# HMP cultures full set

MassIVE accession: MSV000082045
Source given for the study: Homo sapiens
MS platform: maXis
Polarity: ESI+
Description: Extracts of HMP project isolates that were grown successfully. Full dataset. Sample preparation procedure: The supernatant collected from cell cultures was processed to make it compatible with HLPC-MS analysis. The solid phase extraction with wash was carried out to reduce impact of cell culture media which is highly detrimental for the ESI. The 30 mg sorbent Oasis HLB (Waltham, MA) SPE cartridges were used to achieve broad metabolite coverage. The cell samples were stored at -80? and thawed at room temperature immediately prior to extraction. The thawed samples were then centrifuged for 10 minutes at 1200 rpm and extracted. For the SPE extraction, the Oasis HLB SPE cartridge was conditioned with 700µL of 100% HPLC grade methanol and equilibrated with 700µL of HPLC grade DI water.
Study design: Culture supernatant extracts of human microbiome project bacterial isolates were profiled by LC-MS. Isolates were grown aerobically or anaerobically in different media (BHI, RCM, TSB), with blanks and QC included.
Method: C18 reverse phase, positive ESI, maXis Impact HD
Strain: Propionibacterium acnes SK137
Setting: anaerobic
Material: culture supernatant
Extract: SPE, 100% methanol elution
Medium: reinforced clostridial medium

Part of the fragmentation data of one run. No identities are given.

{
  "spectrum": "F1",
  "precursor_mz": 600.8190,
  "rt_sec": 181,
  "peakList": [[86.0948,1.000],[120.0762,0.102],[155.0839,0.158],[171.0722,0.160],[183.1454,0.132],[189.0930,0.158],[195.1471,0.102],[213.0792,0.102],[213.1233,0.094],[215.1031,0.102],[217.1317,0.316],[218.1387,0.147],[229.1533,0.746],[235.1038,0.100],[245.1121,0.098],[263.1363,0.103],[266.1438,0.109],[286.1701,0.192],[294.1418,0.245],[312.1626,0.207],[341.1382,0.093],[342.2471,0.136],[383.2251,0.722],[384.2342,0.105],[411.2230,0.650],[412.2188,0.105],[574.2782,0.114],[581.3331,0.098]]
}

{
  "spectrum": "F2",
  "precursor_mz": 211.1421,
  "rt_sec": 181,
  "peakList": [[86.0937,0.129],[98.0560,0.187],[99.0619,0.058],[114.0896,0.064],[123.0849,0.079],[125.0693,0.070],[133.0992,0.085],[138.1262,0.070],[151.1106,0.088],[154.0635,0.079],[155.1554,0.070],[165.1212,0.079],[167.1418,0.061],[185.1632,0.032],[193.1555,0.073],[194.1197,0.058],[194.1374,0.079],[211.1406,1.000]]
}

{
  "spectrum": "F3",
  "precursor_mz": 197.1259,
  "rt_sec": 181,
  "peakList": [[76.9211,0.128],[81.0679,0.128],[83.0117,0.154],[86.0977,0.273],[97.0939,0.062],[98.0587,0.123],[100.0735,0.097],[108.0442,0.154],[122.0572,0.048],[123.0876,0.097],[124.1150,0.229],[154.0695,0.097],[155.0656,0.132],[155.9512,0.084],[156.0369,0.101],[164.1390,0.088],[175.0651,0.119],[178.0759,0.115],[197.1267,1.000]]
}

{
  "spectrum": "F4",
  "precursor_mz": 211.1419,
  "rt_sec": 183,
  "peakList": [[81.0717,0.035],[84.0794,0.036],[84.9588,0.035],[86.0935,0.112],[98.0672,0.033],[98.0941,0.048],[124.0886,0.046],[125.9842,0.040],[126.0859,0.028],[136.0395,0.036],[137.0930,0.028],[138.1239,0.081],[151.0408,0.041],[151.1095,0.038],[152.1413,0.056],[154.0578,0.038],[154.0803,0.035],[155.1522,0.040],[168.0416,0.033],[180.0003,0.030],[185.1583,0.038],[188.0799,0.063],[195.0900,0.033],[198.1434,0.030],[200.0564,0.035],[201.0796,0.046],[211.1407,1.000]]
}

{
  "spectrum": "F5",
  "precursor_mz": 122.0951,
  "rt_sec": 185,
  "peakList": [[79.0537,0.080],[103.0538,0.121],[105.0441,0.047],[105.0672,1.000],[122.0937,0.154]]
}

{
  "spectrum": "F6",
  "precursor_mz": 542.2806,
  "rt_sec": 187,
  "peakList": [[86.0967,0.665],[120.0826,0.180],[127.0794,0.163],[136.0748,1.000],[155.0765,0.533],[183.1492,0.484],[187.1056,0.270],[211.1471,0.170],[213.0861,0.816],[214.0905,0.194],[217.1332,0.149],[219.1098,0.235],[227.1419,0.159],[229.1437,0.149],[240.1771,0.173],[245.1242,0.304],[252.1362,0.256],[281.1906,0.163],[284.1614,0.249],[337.2209,0.225],[338.6805,0.246],[365.2116,0.419],[401.1657,0.145],[408.7024,0.194],[437.2116,0.312],[498.4932,0.180],[504.7398,0.145],[528.2734,0.159]]
}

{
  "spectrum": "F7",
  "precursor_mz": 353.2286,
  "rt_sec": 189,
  "peakList": [[86.0946,0.036],[107.0488,0.040],[111.0646,0.044],[120.0738,0.038],[134.0518,0.037],[135.0215,0.042],[153.0997,0.038],[156.0958,0.041],[160.0490,0.038],[167.0905,0.036],[179.1178,0.036],[187.0594,0.037],[191.0214,0.034],[192.0706,0.033],[195.1401,0.034],[196.1310,0.082],[207.1777,0.037],[223.0065,0.036],[241.0759,0.037],[246.1918,0.037],[277.1490,0.041],[307.2001,0.037],[313.1191,0.074],[317.2059,0.037],[336.2246,0.050],[351.0949,0.045],[351.2134,0.227],[353.2286,1.000]]
}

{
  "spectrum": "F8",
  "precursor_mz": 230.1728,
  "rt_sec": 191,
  "peakList": [[81.0685,0.067],[86.0948,0.996],[87.0950,0.054],[97.1037,0.047],[99.0773,0.201],[100.0860,0.047],[103.0537,0.049],[119.0774,0.038],[123.0719,0.045],[125.0701,0.060],[126.9821,0.027],[132.1007,1.000],[133.1035,0.109],[158.0965,0.062],[160.0508,0.071],[167.0540,0.047],[177.1579,0.038],[181.0939,0.192],[184.1533,0.060],[188.1044,0.049],[202.1230,0.065],[204.0994,0.080],[211.1449,0.051],[212.1952,0.038],[212.2401,0.027],[213.1110,0.047],[230.1736,0.107]]
}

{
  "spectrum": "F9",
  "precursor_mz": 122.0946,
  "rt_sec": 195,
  "peakList": [[79.0526,0.195],[99.9456,0.085],[105.0677,1.000],[106.0642,0.060],[109.9403,0.052],[113.9724,0.071],[122.0933,0.096]]
}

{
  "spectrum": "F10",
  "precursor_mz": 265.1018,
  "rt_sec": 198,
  "peakList": [[85.0599,0.167],[113.0583,0.103],[120.0630,0.099],[123.0919,0.089],[153.1005,0.118],[157.0870,0.128],[178.9637,0.148],[181.0220,0.123],[181.0837,0.099],[185.0848,0.103],[197.1109,0.138],[202.1496,0.128],[204.1357,0.103],[206.1109,0.133],[207.0316,0.138],[209.1452,0.099],[211.1110,0.153],[214.2230,0.148],[222.9436,0.128],[223.0590,0.286],[225.0421,0.222],[226.0372,0.118],[241.0982,0.325],[244.0525,0.113],[249.0718,0.148],[255.0460,0.099],[263.1531,0.202],[265.1038,1.000]]
}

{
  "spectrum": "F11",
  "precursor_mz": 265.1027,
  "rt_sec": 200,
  "peakList": [[98.9747,0.098],[124.0839,0.089],[129.1010,0.071],[130.9997,0.103],[148.9863,0.085],[149.0621,0.080],[153.0541,0.130],[153.0956,0.125],[153.9909,0.076],[181.1328,0.094],[194.1216,0.071],[195.9878,0.134],[206.0875,0.085],[207.0261,0.076],[209.0054,0.094],[209.0266,0.098],[211.1447,0.076],[220.1483,0.112],[223.0611,0.174],[223.1355,0.130],[225.0594,0.277],[241.0335,0.107],[247.0930,0.116],[249.1281,0.121],[257.0251,0.130],[265.1003,1.000]]
}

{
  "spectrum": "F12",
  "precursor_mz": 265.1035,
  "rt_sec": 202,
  "peakList": [[79.0514,0.034],[84.9561,0.035],[85.0539,0.037],[105.0677,0.053],[156.0296,0.047],[158.9982,0.067],[167.0826,0.047],[169.0873,0.059],[174.0963,0.032],[175.1143,0.057],[176.0341,0.053],[195.1297,0.039],[198.9876,0.063],[204.1532,0.045],[211.9964,0.041],[217.1199,0.039],[217.9783,0.024],[220.0781,0.034],[230.1180,0.055],[241.0850,0.059],[265.1029,1.000]]
}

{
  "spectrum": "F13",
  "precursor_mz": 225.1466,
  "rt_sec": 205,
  "peakList": [[99.0783,0.041],[101.9486,0.050],[109.0582,0.110],[113.0029,0.069],[121.1010,0.080],[141.9560,0.053],[143.0813,0.062],[148.9612,0.046],[153.0538,0.064],[153.0791,0.041],[156.0027,0.039],[159.9727,0.053],[177.9722,0.050],[181.0356,0.055],[183.1060,0.048],[185.0924,0.062],[197.1260,0.067],[209.0294,0.032],[210.1243,0.073],[211.0134,0.053],[212.0974,0.039],[225.1457,1.000]]
}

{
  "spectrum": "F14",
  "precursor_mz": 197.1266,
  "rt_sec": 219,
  "peakList": [[78.9835,0.075],[79.0511,0.134],[97.0913,0.095],[98.0627,0.087],[100.9853,0.083],[111.0769,0.126],[115.9538,0.146],[123.1192,0.142],[137.0478,0.107],[147.1092,0.107],[151.0435,0.083],[152.1522,0.103],[153.0202,0.067],[154.0709,0.190],[168.1444,0.142],[169.1317,0.174],[173.0775,0.134],[178.0282,0.115],[179.0078,0.071],[195.1200,0.091],[197.1226,1.000]]
}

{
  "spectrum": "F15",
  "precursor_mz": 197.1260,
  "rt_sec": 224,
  "peakList": [[81.0681,0.100],[113.9560,0.074],[124.1112,0.181],[128.0369,0.122],[135.0850,0.096],[139.0631,0.063],[142.1423,0.140],[154.0563,0.081],[154.0715,0.122],[169.1448,0.114],[171.1504,0.118],[179.1429,0.055],[180.0883,0.074],[185.0544,0.041],[197.1280,1.000]]
}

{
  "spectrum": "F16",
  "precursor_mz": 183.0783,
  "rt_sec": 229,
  "peakList": [[101.9486,0.117],[105.0332,0.379],[106.0364,0.076],[114.0924,0.076],[123.0362,0.114],[123.0784,0.072],[123.1157,0.072],[128.9830,0.114],[129.9250,0.076],[130.9980,0.076],[131.0436,0.103],[141.9371,0.090],[141.9576,0.186],[150.9524,0.093],[152.0666,0.079],[155.1164,0.124],[158.9567,0.093],[158.9718,0.083],[159.9679,0.117],[161.0991,0.076],[165.0070,0.076],[169.0524,0.310],[171.8604,0.103],[173.0278,0.097],[177.1323,0.072],[179.0177,0.110],[179.0587,0.076],[183.0799,1.000]]
}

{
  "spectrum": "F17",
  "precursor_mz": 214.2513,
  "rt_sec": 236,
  "peakList": [[81.0633,0.062],[105.0690,0.062],[121.0955,0.073],[126.8938,0.076],[131.9253,0.045],[170.1043,0.090],[172.9553,0.050],[187.1212,0.137],[198.1359,0.067],[214.2500,1.000]]
}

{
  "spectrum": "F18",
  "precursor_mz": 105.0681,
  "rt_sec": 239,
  "peakList": [[103.1498,0.122],[105.0679,1.000]]
}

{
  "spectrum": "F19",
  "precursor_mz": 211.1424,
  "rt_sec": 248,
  "peakList": [[84.9585,0.072],[86.0941,0.133],[96.0788,0.040],[98.0594,0.138],[109.1093,0.051],[114.0849,0.035],[117.0682,0.051],[127.0882,0.086],[131.9308,0.042],[149.9393,0.049],[155.0963,0.084],[155.1546,0.058],[168.1033,0.047],[183.1502,0.049],[189.0009,0.033],[195.0940,0.061],[196.9637,0.051],[211.1400,1.000]]
}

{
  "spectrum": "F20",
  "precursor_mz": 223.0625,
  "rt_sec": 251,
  "peakList": [[84.9610,0.244],[107.0839,0.304],[111.0769,0.139],[121.0278,0.287],[131.0017,0.165],[134.9368,0.139],[149.0931,0.252],[150.1329,0.209],[151.0229,0.226],[159.9608,0.191],[168.0759,0.244],[180.9800,0.165],[190.9983,1.000],[191.9968,0.148],[195.0319,0.156],[195.9990,0.191],[201.0929,0.209],[205.2030,0.391],[207.0409,0.244],[207.1365,0.409],[207.1579,0.235],[208.0341,0.156],[208.9373,0.174],[209.0109,0.426],[210.0300,0.183],[211.0131,0.209],[211.1434,0.183],[223.0621,0.948]]
}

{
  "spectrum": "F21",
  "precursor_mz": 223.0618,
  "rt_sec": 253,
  "peakList": [[84.9580,0.293],[100.9907,0.552],[113.9756,0.483],[122.9545,0.224],[134.0917,0.379],[159.9688,0.310],[169.0820,0.207],[171.0349,0.483],[176.9782,0.621],[182.9582,0.293],[182.9827,0.414],[187.9896,0.362],[190.9988,0.293],[195.0314,0.431],[198.9373,0.621],[198.9685,0.983],[207.0307,1.000],[223.0632,0.983]]
}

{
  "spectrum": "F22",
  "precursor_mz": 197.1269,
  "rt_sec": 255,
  "peakList": [[74.9307,0.157],[80.0185,0.092],[100.9888,0.092],[111.1148,0.118],[113.0700,0.114],[124.1121,0.236],[125.1134,0.087],[128.0232,0.114],[151.0429,0.096],[153.0695,0.114],[154.0723,0.175],[158.0311,0.061],[164.0729,0.092],[165.0788,0.188],[165.1361,0.096],[169.1345,0.127],[169.9368,0.074],[172.9626,0.118],[178.0950,0.061],[195.1309,0.135],[197.1256,1.000]]
}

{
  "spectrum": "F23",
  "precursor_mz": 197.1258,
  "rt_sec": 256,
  "peakList": [[82.0622,0.056],[84.9590,0.061],[100.0742,0.056],[118.0723,0.052],[121.0978,0.052],[124.1091,0.035],[136.0190,0.056],[140.1370,0.039],[146.9931,0.041],[151.1510,0.050],[151.9745,0.046],[153.0707,0.043],[154.0720,0.176],[155.0615,0.024],[167.0224,0.069],[169.1317,0.108],[171.0595,0.054],[173.1328,0.080],[180.9712,0.059],[182.1192,0.035],[186.0915,0.074],[190.9617,0.037],[192.9783,0.052],[197.1273,1.000]]
}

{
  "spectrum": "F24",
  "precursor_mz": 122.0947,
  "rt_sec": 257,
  "peakList": [[79.0512,0.082],[99.9455,0.053],[105.0683,1.000],[106.0412,0.066],[113.9577,0.050],[122.0942,0.244]]
}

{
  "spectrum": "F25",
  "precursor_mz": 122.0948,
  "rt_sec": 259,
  "peakList": [[79.9834,0.071],[90.9468,0.031],[103.0494,0.040],[104.0064,0.063],[105.0693,1.000],[106.0722,0.077],[108.9557,0.083],[113.9635,0.074],[122.0966,0.240]]
}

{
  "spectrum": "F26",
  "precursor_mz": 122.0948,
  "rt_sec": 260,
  "peakList": [[79.0528,0.028],[95.0468,0.056],[98.9877,0.052],[99.9479,0.059],[105.0684,1.000],[106.0713,0.052],[107.9572,0.052],[109.0853,0.061],[117.0279,0.080]]
}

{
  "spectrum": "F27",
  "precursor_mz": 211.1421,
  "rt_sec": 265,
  "peakList": [[87.0901,0.029],[87.1010,0.043],[98.0592,0.039],[114.0871,0.041],[127.9884,0.048],[138.1261,0.050],[139.0358,0.031],[149.8975,0.033],[153.0639,0.033],[154.0718,0.170],[155.9710,0.034],[164.0228,0.034],[164.0729,0.063],[165.0704,0.041],[178.0005,0.055],[183.1486,0.060],[211.1420,1.000]]
}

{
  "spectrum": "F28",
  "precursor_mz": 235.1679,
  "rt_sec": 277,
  "peakList": [[99.9851,0.042],[112.0565,0.077],[120.0817,0.035],[124.0345,0.073],[152.9300,0.046],[169.9507,0.048],[177.0757,0.044],[178.1012,0.044],[179.1050,0.127],[180.1135,0.037],[180.1243,0.058],[186.0201,0.071],[192.9951,0.056],[196.0706,0.046],[199.0333,0.050],[212.0153,0.042],[215.0979,0.058],[231.0886,0.042],[231.9324,0.039],[235.1667,1.000]]
}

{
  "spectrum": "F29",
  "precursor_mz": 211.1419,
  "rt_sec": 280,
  "peakList": [[86.0970,0.080],[110.0587,0.056],[113.0312,0.040],[114.0910,0.107],[137.0989,0.032],[140.1415,0.087],[154.0724,0.095],[154.8695,0.056],[155.0762,0.042],[155.1526,0.091],[159.0646,0.050],[182.1192,0.046],[183.0448,0.052],[183.1506,0.036],[185.1250,0.038],[185.1512,0.034],[190.0008,0.042],[191.9975,0.044],[192.0953,0.034],[194.1112,0.030],[195.1355,0.042],[211.1419,1.000]]
}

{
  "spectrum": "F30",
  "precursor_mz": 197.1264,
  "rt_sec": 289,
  "peakList": [[81.9583,0.086],[84.0430,0.079],[117.9355,0.054],[141.1361,0.093],[154.0739,0.068],[154.9380,0.086],[156.0309,0.065],[169.1370,0.154],[174.9718,0.097],[176.0487,0.122],[182.0803,0.108],[185.0801,0.108],[192.0081,0.057],[197.1272,1.000]]
}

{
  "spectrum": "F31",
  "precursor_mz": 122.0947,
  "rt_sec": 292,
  "peakList": [[90.9269,0.053],[90.9447,0.070],[105.0672,1.000],[106.0720,0.078],[113.9524,0.082],[122.0947,0.835]]
}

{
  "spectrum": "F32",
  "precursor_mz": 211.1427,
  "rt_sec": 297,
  "peakList": [[86.0938,0.263],[98.0546,0.100],[100.0735,0.085],[100.9913,0.053],[102.9654,0.060],[114.0889,0.125],[135.9734,0.103],[138.1246,0.276],[151.0423,0.081],[153.0670,0.116],[154.0661,0.066],[155.0425,0.075],[155.1468,0.069],[170.9568,0.063],[183.1339,0.072],[193.1297,0.072],[200.8763,0.100],[207.0471,0.091],[211.1408,1.000]]
}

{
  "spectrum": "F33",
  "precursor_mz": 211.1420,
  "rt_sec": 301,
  "peakList": [[74.9308,0.046],[86.0949,0.203],[89.9065,0.061],[114.0854,0.090],[116.9807,0.051],[129.0941,0.058],[130.9935,0.053],[131.0307,0.058],[138.1276,0.058],[140.1374,0.063],[149.1049,0.077],[149.9452,0.073],[150.9514,0.056],[155.0740,0.070],[155.1521,0.087],[162.0132,0.092],[165.9921,0.058],[169.0640,0.036],[171.0357,0.065],[182.0936,0.034],[188.0146,0.068],[194.1112,0.051],[211.1421,1.000]]
}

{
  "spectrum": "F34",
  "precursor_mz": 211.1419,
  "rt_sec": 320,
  "peakList": [[86.0922,0.157],[97.1004,0.063],[98.0609,0.063],[108.0805,0.072],[114.0895,0.063],[116.9568,0.085],[153.1640,0.058],[154.0632,0.052],[163.1196,0.072],[167.0271,0.072],[186.0660,0.050],[211.1432,1.000]]
}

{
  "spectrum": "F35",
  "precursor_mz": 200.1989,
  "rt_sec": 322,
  "peakList": [[80.9448,0.056],[83.0852,0.197],[109.0379,0.031],[134.9841,0.053],[158.9591,0.158],[159.9466,0.064],[168.0808,0.072],[169.1960,0.089],[171.0986,0.108],[176.0706,0.094],[182.1857,0.100],[200.1988,1.000]]
}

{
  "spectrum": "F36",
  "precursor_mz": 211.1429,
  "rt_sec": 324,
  "peakList": [[86.1024,0.197],[98.0579,0.187],[114.0915,0.106],[115.9579,0.056],[127.0822,0.060],[130.9975,0.077],[139.0536,0.063],[141.0780,0.092],[155.1550,0.102],[164.1022,0.113],[165.1326,0.049],[183.1449,0.067],[184.1543,0.074],[188.0036,0.063],[189.0421,0.081],[209.0110,0.085],[211.1454,1.000]]
}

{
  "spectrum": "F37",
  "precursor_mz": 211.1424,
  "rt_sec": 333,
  "peakList": [[84.9608,0.084],[86.0968,0.369],[98.0559,0.069],[114.0944,0.119],[128.0703,0.075],[138.1259,0.309],[148.0034,0.097],[154.0729,0.137],[177.0138,0.059],[181.0316,0.050],[183.1407,0.112],[188.9986,0.156],[211.1414,1.000]]
}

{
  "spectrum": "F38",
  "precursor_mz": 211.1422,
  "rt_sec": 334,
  "peakList": [[84.9566,0.042],[86.0965,0.112],[98.0585,0.039],[130.9330,0.031],[138.1227,0.045],[148.0958,0.030],[162.0074,0.033],[162.9969,0.040],[186.9973,0.061],[211.1413,1.000]]
}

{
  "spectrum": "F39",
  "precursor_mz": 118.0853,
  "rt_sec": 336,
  "peakList": [[94.9406,0.111],[98.0129,0.036],[118.0844,1.000]]
}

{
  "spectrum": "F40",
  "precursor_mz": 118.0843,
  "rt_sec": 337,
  "peakList": [[94.9413,0.084],[118.0850,1.000]]
}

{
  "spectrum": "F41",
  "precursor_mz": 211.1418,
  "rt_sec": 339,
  "peakList": [[74.9305,0.085],[86.0952,0.305],[98.0621,0.155],[114.0851,0.167],[116.0423,0.088],[132.0965,0.082],[138.1267,0.091],[155.0895,0.085],[155.1558,0.059],[183.1530,0.091],[189.0515,0.097],[211.1441,1.000]]
}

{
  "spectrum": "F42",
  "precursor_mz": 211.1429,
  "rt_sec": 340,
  "peakList": [[84.0461,0.102],[86.0954,0.158],[98.0515,0.099],[101.9520,0.060],[126.1373,0.088],[138.1316,0.085],[139.1286,0.144],[140.1377,0.042],[150.0604,0.127],[151.0645,0.056],[154.0677,0.081],[159.8185,0.120],[166.1172,0.077],[171.1098,0.070],[176.9335,0.077],[183.1456,0.042],[187.0712,0.102],[198.0323,0.074],[211.1454,1.000]]
}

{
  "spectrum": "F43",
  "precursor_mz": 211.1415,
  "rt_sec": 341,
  "peakList": [[86.0938,0.410],[98.0560,0.199],[110.0616,0.081],[126.0452,0.129],[145.0119,0.063],[153.8258,0.052],[154.0677,0.118],[155.1508,0.070],[156.1756,0.063],[183.1523,0.052],[184.1476,0.059],[194.1245,0.107],[211.1414,1.000]]
}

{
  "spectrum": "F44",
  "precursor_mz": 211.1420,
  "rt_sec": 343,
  "peakList": [[86.0932,0.209],[98.0471,0.089],[105.0307,0.079],[110.9772,0.045],[112.9215,0.058],[153.0642,0.158],[171.0089,0.068],[173.0194,0.116],[184.1499,0.075],[189.0815,0.096],[190.9167,0.065],[195.0645,0.103],[209.1226,0.089],[211.1384,1.000]]
}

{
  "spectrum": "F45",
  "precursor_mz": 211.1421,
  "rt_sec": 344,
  "peakList": [[84.9575,0.065],[86.0961,0.090],[136.9475,0.101],[137.0721,0.034],[153.0615,0.062],[170.0124,0.057],[183.1260,0.057],[183.1486,0.083],[198.9274,0.041],[211.1420,1.000]]
}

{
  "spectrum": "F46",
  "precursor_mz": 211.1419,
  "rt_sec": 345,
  "peakList": [[86.0909,0.115],[87.0996,0.104],[98.0589,0.064],[99.0617,0.066],[99.9690,0.046],[107.0775,0.066],[114.0853,0.084],[126.1265,0.076],[130.9510,0.061],[141.0484,0.053],[149.0616,0.043],[151.0354,0.043],[154.0738,0.051],[183.1500,0.097],[211.1417,1.000]]
}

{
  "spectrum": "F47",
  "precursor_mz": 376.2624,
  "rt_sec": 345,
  "peakList": [[84.9593,0.106],[86.0588,0.982],[87.0640,0.119],[115.0558,0.234],[117.0682,0.509],[119.0846,0.770],[128.0584,0.142],[129.0682,0.133],[130.9987,0.106],[145.0568,0.115],[145.1000,1.000],[146.1041,0.177],[149.9429,0.119],[157.0934,0.155],[159.1140,0.442],[171.1123,0.102],[172.1236,0.115],[185.0882,0.124],[195.0793,0.159],[211.1386,0.106],[230.1428,0.190],[231.1532,0.115],[270.1801,0.124],[283.8658,0.155],[303.1263,0.102],[318.0706,0.115],[327.9595,0.133],[358.3049,0.128]]
}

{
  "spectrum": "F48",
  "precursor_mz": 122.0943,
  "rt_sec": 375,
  "peakList": [[79.0532,0.070],[105.0679,1.000],[106.0713,0.087],[122.0953,0.455]]
}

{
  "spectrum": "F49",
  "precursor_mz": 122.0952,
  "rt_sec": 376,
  "peakList": [[94.0615,0.074],[105.0679,1.000],[122.0963,0.180]]
}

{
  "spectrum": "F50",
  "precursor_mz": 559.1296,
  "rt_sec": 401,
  "peakList": [[179.9982,0.011],[190.9998,0.023],[207.0368,0.012],[208.0452,0.010],[209.0153,0.019],[209.0349,0.010],[224.0693,0.019],[225.0406,0.016],[225.0617,0.027],[226.0468,0.022],[227.0423,0.010],[250.9919,0.011],[252.9515,0.013],[273.0618,0.010],[297.0810,0.014],[299.0183,0.014],[300.0574,0.011],[301.0487,0.018],[356.0691,0.009],[357.0698,0.016],[371.0945,0.019],[373.0923,0.012],[374.1077,0.014],[375.1023,0.011],[393.1492,0.019],[497.9055,0.010],[557.3005,0.011],[559.1307,1.000]]
}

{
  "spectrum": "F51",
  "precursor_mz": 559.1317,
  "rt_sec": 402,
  "peakList": [[82.9458,0.039],[98.9184,0.041],[140.9069,0.065],[162.9872,0.056],[164.9674,0.043],[184.8899,0.072],[249.9892,0.030],[255.8516,0.041],[269.1605,0.028],[281.0316,0.050],[281.0498,0.039],[286.8325,0.061],[287.2459,0.063],[294.9878,0.043],[297.2033,0.039],[299.0796,0.035],[301.1990,0.041],[313.8603,0.054],[321.9310,0.039],[353.0932,0.037],[355.0647,0.063],[367.1594,0.063],[371.0518,0.037],[427.1559,0.043],[447.1195,0.035],[512.0072,0.035],[557.2834,0.061],[559.1280,1.000]]
}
